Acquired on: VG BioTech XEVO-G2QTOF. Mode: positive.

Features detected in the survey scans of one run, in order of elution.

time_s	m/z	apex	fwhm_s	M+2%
406	169.974	2.8e2	3	-
406	141.981	1.7e2	5	-
406	558.251	1.9e2	3	-
406	171.140	1.6e2	4	-
406	451.328	1.6e2	1	-
406	141.957	1.2e2	2	-
406	182.958	1.2e2	2	-
407	158.003	3.2e2	9	-
407	90.504	2.8e2	3	-
407	149.932	1.9e2	4	-
407	541.232	1.3e2	3	-
407	156.991	1.7e2	12	-
407	171.991	1.6e2	2	-
407	503.220	1.3e2	3	-
407	435.248	1.3e2	3	-
407	113.016	1.2e2	3	-
407	128.952	2.6e2	3	-
407	528.185	1.5e2	5	-
407	169.983	1.3e2	2	-
407	922.427	1.3e2	3	-
407	197.151	1.2e2	3	-
407	141.985	1.4e2	2	-
407	154.988	1.2e2	3	-
408	295.228	2.2e2	8	-
408	111.984	1.2e2	3	-
409	139.988	3.6e2	10	-
409	91.505	1.5e2	3	-
409	223.985	1.4e2	12	-
409	183.137	1.2e2	3	-
409	293.210	2.4e2	2	-
409	147.928	1.4e2	2	-
409	188.952	1.3e2	7	-
409	211.167	1.2e2	4	-
410	112.519	1.6e2	4	-
410	587.226	1.5e2	2	-
410	510.182	3.8e2	4	-
410	393.238	1.9e2	2	-
410	128.950	1.8e2	2	-
410	182.963	1.6e2	6	-
410	182.986	1.6e2	4	-
